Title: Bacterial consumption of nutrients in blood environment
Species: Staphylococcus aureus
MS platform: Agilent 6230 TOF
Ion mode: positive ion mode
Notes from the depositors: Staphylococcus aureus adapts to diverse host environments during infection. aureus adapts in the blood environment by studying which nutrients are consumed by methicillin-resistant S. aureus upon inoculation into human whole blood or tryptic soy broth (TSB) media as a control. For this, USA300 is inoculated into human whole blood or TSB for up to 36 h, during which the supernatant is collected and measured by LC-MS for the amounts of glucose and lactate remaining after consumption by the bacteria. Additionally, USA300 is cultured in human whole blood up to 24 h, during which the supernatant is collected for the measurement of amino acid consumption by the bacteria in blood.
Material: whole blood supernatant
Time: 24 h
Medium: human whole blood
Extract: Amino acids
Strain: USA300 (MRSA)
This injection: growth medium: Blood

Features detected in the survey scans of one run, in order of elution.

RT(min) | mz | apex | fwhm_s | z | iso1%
4.98 | 636.421 | 6.8e3 | 19 | - | -
5.00 | 221.098 | 2.7e4 | 8 | - | -
5.00 | 186.060 | 1.8e4 | 144 | - | -
5.00 | 329.051 | 9.7e3 | 9 | - | -
5.00 | 296.152 | 7.9e3 | 11 | - | -
5.00 | 405.118 | 7.7e3 | 30 | - | -
5.01 | 553.374 | 3.1e4 | 40 | - | -
5.01 | 261.137 | 2.7e4 | 192 | - | -
5.01 | 311.134 | 1.8e4 | 10 | - | -
5.01 | 295.210 | 1.2e4 | 19 | - | -
5.01 | 458.375 | 1.0e4 | 24 | - | -
5.01 | 497.256 | 8.4e3 | 46 | - | -
5.01 | 400.132 | 8.2e3 | 28 | - | -
5.01 | 298.276 | 7.4e3 | 9 | - | -
5.01 | 343.068 | 7.0e3 | 6 | - | -
5.01 | 381.196 | 6.6e3 | 10 | - | -
5.03 | 350.134 | 1.4e4 | 8 | - | -
5.03 | 458.368 | 9.9e3 | 10 | - | -
5.03 | 344.145 | 8.1e3 | 16 | - | -
5.03 | 528.415 | 6.7e3 | 11 | - | -
5.05 | 302.308 | 1.8e4 | 15 | - | -
5.05 | 1044.629 | 1.1e4 | 9 | 1 | 55
5.05 | 303.046 | 1.0e4 | 7 | - | -
5.05 | 402.353 | 9.3e3 | 11 | - | -
5.05 | 505.208 | 6.8e3 | 7 | - | -
5.05 | 130.087 | 6.8e3 | 13 | - | -
5.05 | 430.316 | 6.5e3 | 12 | - | -
5.06 | 551.149 | 1.5e4 | 9 | - | -
5.06 | 529.170 | 1.4e4 | 8 | - | -
5.06 | 527.165 | 1.3e4 | 12 | - | -
5.06 | 309.054 | 1.3e4 | 13 | - | -
5.06 | 229.088 | 1.1e4 | 25 | - | -
5.06 | 573.133 | 1.0e4 | 8 | - | -
5.06 | 407.032 | 8.3e3 | 9 | - | -
5.06 | 475.307 | 8.2e3 | 6 | - | -
5.06 | 318.178 | 8.0e3 | 12 | - | -
5.06 | 586.280 | 6.9e3 | 11 | - | -
5.08 | 188.126 | 2.7e4 | 16 | - | -
5.08 | 355.122 | 1.6e4 | 17 | - | -
5.08 | 212.137 | 1.5e4 | 7 | - | -
5.08 | 554.377 | 1.3e4 | 39 | - | -
5.08 | 272.261 | 1.2e4 | 15 | - | -
5.08 | 367.158 | 1.2e4 | 16 | - | -
5.08 | 772.594 | 9.4e3 | 59 | - | -
5.08 | 469.188 | 8.1e3 | 4 | - | -
5.08 | 253.122 | 8.1e3 | 7 | - | -
5.08 | 835.600 | 6.8e3 | 14 | - | -
5.10 | 243.059 | 3.0e4 | 10 | - | -
5.10 | 680.487 | 2.7e4 | 16 | 1 | 52
5.10 | 744.587 | 1.5e4 | 16 | 1 | 51
5.10 | 312.119 | 1.5e4 | 12 | - | -
5.10 | 204.034 | 1.2e4 | 12 | - | -
5.10 | 799.545 | 9.9e3 | 44 | - | -
5.10 | 532.238 | 9.4e3 | 13 | - | -
5.10 | 74.024 | 9.0e3 | 9 | - | -
5.10 | 413.288 | 8.7e3 | 6 | - | -
5.10 | 416.304 | 8.6e3 | 30 | - | -
5.10 | 719.509 | 8.4e3 | 4 | - | -
5.10 | 239.156 | 8.0e3 | 20 | - | -
5.10 | 385.172 | 7.8e3 | 9 | - | -
5.10 | 329.290 | 7.2e3 | 26 | - | -
5.10 | 393.215 | 7.1e3 | 29 | - | -
5.10 | 334.172 | 6.8e3 | 12 | - | -
5.10 | 636.412 | 6.7e3 | 5 | - | -
5.10 | 432.272 | 6.7e3 | 11 | - | -
5.10 | 836.607 | 6.4e3 | 9 | - | -
5.11 | 168.102 | 2.8e4 | 5 | - | -
5.11 | 297.064 | 1.9e4 | 11 | - | -
5.11 | 727.574 | 1.9e4 | 9 | 1 | 54
5.11 | 624.371 | 1.8e4 | 8 | 1 | 53
5.11 | 824.557 | 1.5e4 | 22 | 1 | 53
5.11 | 210.116 | 1.2e4 | 92 | - | -
5.11 | 310.130 | 1.2e4 | 7 | - | -
5.11 | 1118.470 | 1.1e4 | 10 | 1 | 62
5.11 | 88.040 | 1.1e4 | 8 | - | -
5.11 | 431.175 | 1.0e4 | 10 | - | -
5.11 | 466.322 | 7.9e3 | 8 | - | -
5.11 | 829.544 | 6.8e3 | 7 | - | -
5.11 | 526.249 | 6.7e3 | 6 | - | -
5.11 | 565.362 | 6.3e3 | 15 | - | -
5.13 | 931.306 | 1.4e4 | 8 | - | -
5.13 | 218.052 | 8.6e3 | 7 | - | -
5.13 | 1096.496 | 7.3e3 | 6 | - | -
5.13 | 551.382 | 6.9e3 | 10 | - | -
5.13 | 178.012 | 6.9e3 | 6 | - | -
5.13 | 556.362 | 6.6e3 | 11 | - | -
5.15 | 328.288 | 2.7e4 | 25 | - | -
5.15 | 209.103 | 2.5e4 | 13 | - | -
5.15 | 798.539 | 2.3e4 | 44 | - | -
5.15 | 226.147 | 1.9e4 | 12 | - | -
5.15 | 871.319 | 1.9e4 | 8 | 1 | 44
5.15 | 214.255 | 1.4e4 | 13 | - | -
5.15 | 800.270 | 1.2e4 | 7 | - | -
5.15 | 241.127 | 8.3e3 | 8 | - | -
5.15 | 356.288 | 6.5e3 | 11 | - | -
5.16 | 729.591 | 3.7e4 | 11 | 1 | 52
5.16 | 282.128 | 1.2e4 | 14 | - | -
5.16 | 304.154 | 9.9e3 | 9 | - | -
5.16 | 705.187 | 9.6e3 | 7 | - | -
5.16 | 202.076 | 9.3e3 | 12 | - | -
5.16 | 767.556 | 7.4e3 | 7 | - | -
5.16 | 332.115 | 6.7e3 | 9 | - | -
5.18 | 280.144 | 3.5e4 | 14 | - | -
5.18 | 263.091 | 2.3e4 | 15 | - | -
5.18 | 848.305 | 1.6e4 | 7 | 1 | 43
5.18 | 833.374 | 1.4e4 | 6 | - | -
5.18 | 165.057 | 1.3e4 | 10 | - | -
5.18 | 399.249 | 1.1e4 | 8 | - | -
5.18 | 424.364 | 1.0e4 | 5 | - | -
5.18 | 184.096 | 6.8e3 | 5 | - | -
5.18 | 555.362 | 6.5e3 | 7 | - | -
5.20 | 739.518 | 2.2e4 | 8 | 1 | 48
5.20 | 316.144 | 2.2e4 | 15 | - | -
5.20 | 430.246 | 1.7e4 | 135 | - | -
5.20 | 435.206 | 1.6e4 | 198 | - | -
5.20 | 689.558 | 1.6e4 | 7 | - | -
5.20 | 549.085 | 1.4e4 | 16 | - | -
5.20 | 310.206 | 1.4e4 | 194 | - | -
5.20 | 418.374 | 1.3e4 | 13 | - | -
5.20 | 751.569 | 1.2e4 | 13 | 1 | 63
5.20 | 741.528 | 1.2e4 | 7 | - | -
5.20 | 684.262 | 1.1e4 | 9 | - | -
5.20 | 202.218 | 1.1e4 | 12 | - | -
5.20 | 242.126 | 9.5e3 | 6 | - | -
5.20 | 400.314 | 8.6e3 | 142 | - | -
5.20 | 421.244 | 7.4e3 | 16 | - | -
5.20 | 882.370 | 6.9e3 | 108 | - | -
5.20 | 351.319 | 6.4e3 | 10 | - | -
5.21 | 675.544 | 3.5e4 | 7 | 1 | 35
5.21 | 514.290 | 3.0e4 | 9 | - | -
5.21 | 189.087 | 2.1e4 | 6 | - | -
5.21 | 433.248 | 1.8e4 | 10 | - | -
5.21 | 246.245 | 1.6e4 | 30 | - | -
5.21 | 536.281 | 1.6e4 | 11 | - | -
5.21 | 515.281 | 1.6e4 | 8 | - | -
5.21 | 1073.712 | 1.5e4 | 9 | 1 | 60
5.21 | 133.032 | 1.2e4 | 5 | - | -
5.21 | 673.530 | 1.2e4 | 5 | - | -
5.21 | 411.259 | 1.1e4 | 10 | - | -
5.21 | 537.870 | 9.8e3 | 5 | - | -
5.21 | 508.379 | 8.3e3 | 4 | - | -
5.21 | 568.341 | 7.8e3 | 4 | - | -
5.23 | 58.065 | 3.1e4 | 6 | - | -
5.23 | 328.284 | 2.1e4 | 7 | - | -
5.23 | 55.052 | 1.2e4 | 5 | - | -
5.23 | 572.366 | 1.2e4 | 6 | - | -
5.23 | 407.226 | 9.3e3 | 5 | - | -
5.23 | 293.168 | 8.6e3 | 38 | - | -
5.23 | 235.138 | 8.4e3 | 5 | - | -
5.25 | 158.095 | 3.2e4 | 7 | - | -
5.25 | 473.107 | 3.1e4 | 195 | 1 | 26
5.25 | 277.110 | 3.0e4 | 4 | - | -
5.25 | 218.209 | 1.4e4 | 8 | - | -
5.25 | 548.359 | 1.3e4 | 10 | - | -
5.25 | 110.060 | 1.3e4 | 152 | - | -
5.25 | 57.068 | 9.0e3 | 6 | - | -
5.25 | 475.329 | 7.8e3 | 25 | - | -
5.25 | 575.403 | 7.7e3 | 8 | - | -
5.25 | 354.989 | 7.1e3 | 6 | - | -
5.25 | 768.160 | 6.9e3 | 4 | - | -
5.26 | 697.526 | 2.3e4 | 8 | 1 | 47
5.26 | 259.157 | 2.3e4 | 6 | - | -
5.26 | 650.455 | 2.0e4 | 4 | - | -
5.26 | 131.086 | 2.0e4 | 4 | - | -
5.26 | 271.156 | 1.7e4 | 7 | - | -
5.26 | 239.227 | 1.7e4 | 6 | - | -
5.26 | 290.165 | 1.2e4 | 5 | - | -
5.26 | 299.091 | 1.0e4 | 5 | - | -
5.26 | 881.365 | 9.2e3 | 253 | - | -
5.26 | 360.982 | 8.3e3 | 8 | - | -
5.26 | 711.536 | 8.0e3 | 7 | - | -
5.26 | 97.075 | 6.3e3 | 7 | - | -
5.28 | 146.981 | 2.1e4 | 8 | - | -
5.28 | 316.216 | 1.4e4 | 8 | - | -
5.28 | 272.200 | 1.2e4 | 5 | - | -
5.28 | 260.163 | 9.1e3 | 5 | - | -
5.28 | 471.214 | 7.3e3 | 4 | - | -
5.28 | 288.185 | 6.5e3 | 4 | - | -
5.30 | 291.049 | 3.2e4 | 5 | - | -
5.30 | 185.112 | 3.2e4 | 4 | - | -
5.30 | 284.212 | 3.0e4 | 7 | - | -
5.30 | 430.159 | 3.0e4 | 4 | - | -
5.30 | 256.177 | 2.3e4 | 77 | - | -
5.30 | 141.137 | 2.0e4 | 5 | - | -
5.30 | 215.134 | 1.9e4 | 9 | - | -
5.30 | 250.227 | 1.5e4 | 4 | - | -
5.30 | 493.022 | 1.4e4 | 4 | - | -
5.30 | 238.143 | 1.2e4 | 5 | - | -
5.30 | 434.250 | 1.0e4 | 10 | - | -
5.30 | 155.149 | 8.3e3 | 4 | - | -
5.31 | 193.170 | 3.0e4 | 5 | - | -
5.31 | 151.087 | 2.7e4 | 4 | - | -
5.31 | 204.038 | 2.6e4 | 4 | - | -
5.31 | 272.027 | 2.3e4 | 4 | - | -
5.31 | 185.157 | 1.7e4 | 5 | - | -
5.31 | 209.157 | 1.5e4 | 5 | - | -
5.31 | 152.124 | 1.1e4 | 4 | - | -
5.31 | 88.084 | 9.8e3 | 4 | - | -
5.31 | 257.174 | 9.7e3 | 5 | - | -
5.33 | 55.029 | 2.5e4 | 15 | - | -
5.33 | 128.141 | 1.4e4 | 4 | - | -
5.33 | 540.319 | 1.4e4 | 6 | - | -
5.33 | 137.106 | 1.1e4 | 7 | - | -
5.35 | 135.092 | 7.8e3 | 5 | - | -
5.36 | 426.215 | 1.5e4 | 7 | - | -
5.36 | 540.893 | 8.8e3 | 86 | - | -
5.38 | 80.048 | 9.2e3 | 4 | - | -
5.38 | 490.224 | 6.9e3 | 17 | - | -
5.38 | 399.249 | 6.5e3 | 10 | - | -
5.40 | 128.108 | 3.8e4 | 9 | - | -
5.40 | 269.109 | 8.3e3 | 7 | - | -
5.41 | 138.040 | 2.5e4 | 7 | - | -
5.41 | 121.016 | 2.1e4 | 22 | - | -
5.41 | 353.125 | 7.7e3 | 11 | - | -
5.41 | 413.316 | 6.5e3 | 11 | - | -
5.45 | 179.094 | 3.5e4 | 12 | - | -
5.45 | 241.021 | 2.2e4 | 99 | - | -
5.46 | 1042.798 | 3.1e4 | 75 | - | -
5.46 | 1110.785 | 2.7e4 | 75 | 1 | 22
5.46 | 940.819 | 8.9e3 | 70 | - | -
5.46 | 1008.805 | 8.4e3 | 72 | - | -
5.48 | 352.984 | 1.2e4 | 84 | - | -
5.48 | 872.833 | 7.7e3 | 70 | - | -
5.48 | 703.869 | 6.5e3 | 76 | - | -
5.50 | 164.090 | 2.8e4 | 209 | - | -
5.50 | 458.383 | 7.8e3 | 74 | - | -
5.51 | 108.080 | 1.7e4 | 22 | - | -
5.51 | 590.325 | 8.3e3 | 13 | - | -
5.53 | 974.812 | 3.3e4 | 75 | - | -
5.53 | 1178.771 | 2.2e4 | 75 | - | -
5.53 | 181.107 | 1.6e4 | 213 | - | -
5.53 | 502.335 | 1.2e4 | 11 | 1 | 41
5.53 | 1144.779 | 7.6e3 | 69 | - | -
5.53 | 1076.792 | 7.4e3 | 71 | - | -
5.53 | 195.094 | 6.5e3 | 7 | - | -
5.53 | 182.116 | 6.4e3 | 104 | - | -
5.55 | 165.113 | 6.9e3 | 6 | - | -
5.58 | 217.009 | 3.2e4 | 117 | - | -
5.58 | 335.969 | 2.4e4 | 82 | - | -
5.58 | 791.532 | 6.9e3 | 17 | 1 | 56
5.60 | 267.981 | 2.7e4 | 83 | - | -
5.60 | 284.996 | 1.3e4 | 80 | - | -
5.63 | 634.312 | 1.6e4 | 14 | 1 | 40
5.63 | 804.846 | 7.1e3 | 71 | - | -
5.65 | 524.376 | 3.6e4 | 16 | 1 | 32
5.65 | 750.314 | 1.9e4 | 16 | 1 | 36
5.65 | 818.309 | 9.8e3 | 12 | 1 | 36
5.65 | 793.545 | 8.5e3 | 43 | - | -
5.65 | 702.303 | 7.6e3 | 12 | - | -
5.66 | 682.329 | 3.4e4 | 14 | 1 | 33
5.66 | 258.036 | 1.9e4 | 108 | - | -
5.66 | 568.339 | 1.8e4 | 15 | - | -
5.68 | 907.829 | 6.6e3 | 76 | - | -
5.75 | 680.314 | 1.7e4 | 15 | 1 | 41
5.76 | 748.300 | 8.4e3 | 14 | - | -
5.85 | 678.302 | 1.6e4 | 14 | 1 | 34
5.86 | 746.291 | 8.3e3 | 17 | 1 | 47
5.88 | 590.325 | 8.5e3 | 13 | - | -
5.88 | 1062.220 | 7.3e3 | 13 | 1 | 42
5.88 | 530.330 | 7.3e3 | 15 | - | -
5.90 | 106.110 | 2.3e4 | 61 | - | -
5.90 | 858.259 | 1.7e4 | 15 | 1 | 39
5.90 | 994.233 | 8.2e3 | 15 | 1 | 39
5.91 | 790.273 | 2.6e4 | 14 | 1 | 35
5.91 | 207.209 | 1.9e4 | 19 | 1 | 17
5.91 | 502.334 | 1.2e4 | 10 | 1 | 42
5.91 | 1013.654 | 7.2e3 | 10 | 1 | 56
5.93 | 926.246 | 1.1e4 | 15 | 1 | 44
5.93 | 534.302 | 1.0e4 | 20 | 1 | 34
6.00 | 227.958 | 8.8e3 | 82 | - | -
6.01 | 702.304 | 7.2e3 | 13 | - | -
6.03 | 818.308 | 9.6e3 | 11 | 1 | 41
6.03 | 886.291 | 7.4e3 | 12 | - | -
6.03 | 635.883 | 6.5e3 | 79 | - | -
6.05 | 524.376 | 3.5e4 | 14 | 1 | 30
6.05 | 682.330 | 3.3e4 | 13 | 1 | 35
6.05 | 568.339 | 2.1e4 | 12 | 1 | 30
6.05 | 750.314 | 1.9e4 | 15 | - | -
6.05 | 634.312 | 1.8e4 | 12 | 1 | 32
6.05 | 504.314 | 9.9e3 | 8 | 1 | 29
6.05 | 636.333 | 6.9e3 | 12 | - | -
6.11 | 516.247 | 1.6e4 | 41 | - | -
6.11 | 293.178 | 6.4e3 | 76 | - | -
6.15 | 680.314 | 2.0e4 | 13 | 1 | 34
6.15 | 522.358 | 1.8e4 | 13 | 1 | 29
6.15 | 748.302 | 9.8e3 | 14 | - | -
6.15 | 116.071 | 9.3e3 | 19 | - | -
6.15 | 270.196 | 6.8e3 | 66 | - | -
6.15 | 533.353 | 6.5e3 | 13 | - | -
6.16 | 530.359 | 1.2e4 | 13 | - | -
6.18 | 600.332 | 6.6e3 | 38 | - | -
6.20 | 532.350 | 1.8e4 | 35 | - | -
6.21 | 490.291 | 1.6e4 | 16 | 1 | 29
6.23 | 558.290 | 6.5e3 | 17 | - | -
6.25 | 678.301 | 1.9e4 | 13 | 1 | 36
6.25 | 746.289 | 9.1e3 | 10 | 1 | 41
6.26 | 619.439 | 7.1e3 | 103 | 1 | 42
6.31 | 207.209 | 1.7e4 | 10 | - | -
6.31 | 926.246 | 1.3e4 | 14 | 1 | 36
6.33 | 858.259 | 2.0e4 | 12 | 1 | 34
6.33 | 994.232 | 9.4e3 | 12 | - | -
6.33 | 1013.652 | 9.3e3 | 9 | 1 | 55
6.35 | 790.273 | 2.9e4 | 12 | 1 | 33
6.35 | 534.301 | 1.3e4 | 20 | 1 | 32
6.35 | 1062.218 | 7.0e3 | 13 | 1 | 39
6.40 | 504.342 | 1.5e4 | 12 | - | -
6.41 | 608.880 | 9.9e3 | 84 | - | -
6.41 | 322.185 | 6.5e3 | 11 | - | -
6.43 | 108.043 | 1.5e4 | 212 | - | -
6.43 | 744.853 | 7.1e3 | 82 | - | -
6.45 | 174.035 | 1.1e4 | 146 | - | -
6.46 | 516.302 | 1.8e4 | 15 | - | -
6.46 | 575.416 | 9.2e3 | 93 | 1 | 39
6.48 | 490.221 | 7.4e3 | 97 | - | -
6.48 | 215.131 | 7.3e3 | 145 | - | -
6.48 | 165.109 | 6.3e3 | 52 | - | -
6.50 | 559.520 | 1.7e4 | 47 | 1 | 40
6.51 | 207.064 | 3.6e4 | 161 | - | -
6.51 | 504.327 | 1.1e4 | 8 | - | -
6.51 | 141.088 | 1.0e4 | 86 | - | -
6.51 | 566.210 | 7.3e3 | 14 | - | -
6.51 | 948.812 | 7.0e3 | 83 | - | -
6.53 | 124.072 | 2.2e4 | 164 | - | -
6.53 | 880.825 | 6.3e3 | 82 | - | -
6.55 | 837.468 | 2.7e4 | 17 | 1 | 48
6.55 | 498.223 | 2.1e4 | 16 | 2 | 47
6.55 | 169.088 | 1.1e4 | 208 | - | -
6.55 | 679.501 | 7.5e3 | 9 | - | -
6.55 | 74.062 | 7.0e3 | 153 | - | -
6.55 | 406.333 | 7.0e3 | 52 | - | -
6.55 | 1016.797 | 6.7e3 | 81 | - | -
6.56 | 430.243 | 1.8e4 | 20 | - | -
6.56 | 532.218 | 1.1e4 | 15 | 2 | 59
6.56 | 125.060 | 9.1e3 | 97 | - | -
6.56 | 457.352 | 8.2e3 | 156 | - | -
6.56 | 396.243 | 8.2e3 | 15 | 2 | 40
6.56 | 464.232 | 8.1e3 | 18 | - | -
6.56 | 905.456 | 7.0e3 | 19 | 1 | 63
6.56 | 341.268 | 6.4e3 | 23 | - | -
6.58 | 152.070 | 2.4e4 | 213 | - | -
6.58 | 191.052 | 1.3e4 | 204 | - | -
6.58 | 111.044 | 9.9e3 | 204 | - | -
6.58 | 397.228 | 8.0e3 | 45 | - | -
6.58 | 413.319 | 7.7e3 | 16 | - | -
6.58 | 532.384 | 7.3e3 | 19 | 3 | 89
6.60 | 154.060 | 1.9e4 | 27 | - | -
6.60 | 355.285 | 1.7e4 | 94 | 1 | 26
6.60 | 409.193 | 6.8e3 | 26 | - | -
6.61 | 197.120 | 2.2e4 | 220 | - | -
6.61 | 530.361 | 1.2e4 | 15 | - | -
6.61 | 261.136 | 1.1e4 | 127 | - | -
6.63 | 385.295 | 1.1e4 | 207 | - | -
6.63 | 1194.746 | 7.8e3 | 26 | - | -
6.66 | 217.109 | 1.5e4 | 169 | - | -
6.66 | 1058.771 | 1.0e4 | 34 | - | -
6.66 | 1126.759 | 9.2e3 | 24 | - | -
6.66 | 305.164 | 7.9e3 | 74 | - | -
6.68 | 490.293 | 1.5e4 | 16 | 1 | 34
6.68 | 990.786 | 1.1e4 | 32 | - | -
6.70 | 922.798 | 1.2e4 | 41 | - | -
6.70 | 556.864 | 6.5e3 | 128 | - | -
6.71 | 854.812 | 1.4e4 | 47 | 1 | 19
6.73 | 170.036 | 7.2e3 | 24 | - | -
6.75 | 422.302 | 6.8e3 | 12 | - | -
6.76 | 152.024 | 2.3e4 | 36 | - | -
6.76 | 786.826 | 1.3e4 | 53 | - | -
6.78 | 650.853 | 1.5e4 | 61 | - | -
6.80 | 1074.745 | 7.2e3 | 51 | - | -
6.83 | 114.063 | 6.3e3 | 13 | - | -
6.85 | 504.345 | 1.8e4 | 16 | 1 | 37
6.88 | 718.839 | 1.6e4 | 58 | - | -
6.88 | 938.773 | 9.3e3 | 60 | - | -
6.88 | 114.032 | 7.3e3 | 52 | - | -
6.91 | 446.893 | 2.9e4 | 86 | - | -
6.93 | 514.879 | 2.2e4 | 80 | - | -
6.93 | 582.866 | 1.8e4 | 69 | - | -
6.93 | 157.052 | 7.0e3 | 8 | - | -
6.96 | 498.227 | 1.1e4 | 12 | 2 | 47
6.98 | 734.813 | 1.1e4 | 85 | - | -
6.98 | 853.442 | 6.9e3 | 16 | 1 | 55
7.00 | 378.906 | 3.5e4 | 91 | - | -
7.00 | 785.458 | 1.3e4 | 14 | 1 | 46
7.00 | 679.502 | 8.2e3 | 9 | - | -
7.00 | 1006.759 | 8.2e3 | 54 | - | -
7.01 | 837.468 | 2.6e4 | 14 | 1 | 44
7.01 | 430.251 | 1.3e4 | 95 | - | -
7.01 | 506.211 | 8.0e3 | 9 | - | -
7.01 | 905.455 | 7.7e3 | 14 | 1 | 50
7.01 | 322.190 | 6.4e3 | 21 | - | -
7.08 | 244.929 | 7.0e3 | 117 | - | -
7.10 | 116.072 | 1.5e4 | 16 | - | -
7.16 | 870.786 | 1.0e4 | 67 | - | -
7.18 | 1090.719 | 7.1e3 | 70 | - | -
7.20 | 147.078 | 1.0e4 | 14 | - | -
7.21 | 458.385 | 8.2e3 | 123 | - | -
7.26 | 277.115 | 6.4e3 | 11 | - | -
7.28 | 802.800 | 1.0e4 | 77 | - | -
7.28 | 954.746 | 9.0e3 | 79 | - | -
7.28 | 277.112 | 7.0e3 | 32 | - | -
7.31 | 167.097 | 8.3e3 | 116 | - | -
